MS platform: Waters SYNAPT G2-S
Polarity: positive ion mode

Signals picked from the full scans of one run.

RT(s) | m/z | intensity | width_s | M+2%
821 | 613.172 | 5.1e2 | 53 | -
821 | 328.211 | 4.1e2 | 52 | -
821 | 343.013 | 4.1e2 | 28 | -
821 | 495.023 | 3.9e2 | 45 | -
821 | 199.974 | 2.6e2 | 36 | -
821 | 309.007 | 2.5e2 | 36 | -
825 | 487.164 | 1.3e3 | 16 | -
825 | 283.043 | 7.2e2 | 48 | -
825 | 251.044 | 5.3e2 | 53 | -
825 | 763.227 | 4.7e2 | 32 | -
825 | 342.019 | 4.2e2 | 40 | -
825 | 479.048 | 2.9e2 | 81 | -
825 | 459.472 | 2.8e2 | 48 | -
829 | 326.964 | 5.2e2 | 43 | -
829 | 283.015 | 4.7e2 | 41 | -
829 | 236.166 | 4.5e2 | 40 | -
829 | 154.086 | 3.6e2 | 113 | -
829 | 253.144 | 3.4e2 | 65 | -
829 | 136.062 | 2.9e2 | 72 | -
829 | 196.133 | 2.2e2 | 36 | -
829 | 358.308 | 2.1e2 | 16 | -
833 | 376.997 | 5.9e2 | 85 | -
833 | 120.102 | 4.0e2 | 73 | -
833 | 538.158 | 3.4e2 | 45 | -
833 | 384.064 | 3.3e2 | 25 | -
833 | 254.141 | 2.8e2 | 28 | -
833 | 590.294 | 2.7e2 | 28 | -
836 | 219.051 | 7.3e2 | 184 | -
836 | 233.955 | 6.7e2 | 108 | -
836 | 506.315 | 4.4e2 | 73 | -
841 | 195.118 | 5.9e2 | 41 | -
841 | 157.043 | 4.3e2 | 85 | -
841 | 400.037 | 3.3e2 | 68 | -
841 | 137.096 | 3.0e2 | 41 | -
841 | 151.097 | 2.7e2 | 33 | -
844 | 173.989 | 8.9e2 | 137 | -
844 | 307.047 | 8.1e2 | 121 | -
844 | 316.978 | 6.1e2 | 128 | -
844 | 122.956 | 5.0e2 | 109 | -
844 | 280.097 | 4.6e2 | 109 | -
844 | 413.267 | 4.5e2 | 141 | -
844 | 327.078 | 4.0e2 | 32 | -
844 | 313.185 | 3.9e2 | 48 | -
844 | 468.393 | 3.1e2 | 45 | -
844 | 228.232 | 2.2e2 | 23 | -
849 | 172.107 | 1.1e3 | 20 | -
849 | 155.978 | 1.1e3 | 133 | -
849 | 298.023 | 8.2e2 | 125 | -
849 | 327.199 | 7.4e2 | 121 | -
849 | 133.098 | 5.7e2 | 52 | -
849 | 458.473 | 4.5e2 | 21 | -
849 | 170.137 | 3.9e2 | 229 | -
849 | 125.060 | 3.5e2 | 89 | -
849 | 210.112 | 3.4e2 | 25 | -
849 | 371.063 | 3.3e2 | 23 | -
849 | 168.103 | 2.9e2 | 25 | -
849 | 170.117 | 2.7e2 | 98 | -
853 | 116.071 | 1.1e3 | 48 | -
853 | 296.169 | 1.0e3 | 105 | -
853 | 241.237 | 6.0e2 | 45 | -
853 | 360.026 | 5.1e2 | 41 | -
853 | 139.951 | 3.0e2 | 65 | -
853 | 489.290 | 2.9e2 | 25 | -
857 | 283.175 | 4.3e2 | 80 | -
857 | 311.204 | 4.2e2 | 116 | -
857 | 195.113 | 3.3e2 | 73 | -
857 | 176.129 | 2.8e2 | 41 | -
861 | 158.129 | 9.1e2 | 28 | -
861 | 210.157 | 6.8e2 | 157 | -
861 | 193.132 | 5.6e2 | 60 | -
861 | 269.266 | 4.3e2 | 45 | -
861 | 198.918 | 4.3e2 | 129 | -
861 | 252.123 | 4.2e2 | 80 | -
861 | 458.468 | 3.7e2 | 25 | -
861 | 179.002 | 2.2e2 | 45 | -
864 | 299.020 | 8.3e2 | 89 | -
864 | 208.132 | 4.4e2 | 85 | -
864 | 468.386 | 4.1e2 | 28 | -
864 | 608.384 | 3.9e2 | 93 | -
864 | 351.093 | 3.4e2 | 60 | -
869 | 265.001 | 7.9e2 | 144 | -
869 | 401.237 | 7.0e2 | 193 | -
869 | 216.929 | 6.6e2 | 237 | -
869 | 317.218 | 6.4e2 | 20 | -
869 | 160.901 | 5.7e2 | 72 | -
869 | 358.303 | 5.2e2 | 60 | -
869 | 229.155 | 4.1e2 | 60 | -
869 | 209.199 | 3.5e2 | 28 | -
869 | 158.093 | 3.4e2 | 43 | -
869 | 164.091 | 3.2e2 | 52 | -
869 | 253.143 | 3.1e2 | 33 | -
869 | 326.969 | 3.0e2 | 40 | -
869 | 430.242 | 2.5e2 | 28 | -
873 | 240.965 | 1.0e3 | 222 | -
873 | 360.184 | 5.1e2 | 20 | -
873 | 296.295 | 5.0e2 | 78 | -
873 | 187.144 | 3.8e2 | 56 | -
873 | 273.167 | 3.7e2 | 73 | -
873 | 173.129 | 3.6e2 | 52 | -
873 | 181.998 | 3.3e2 | 93 | -
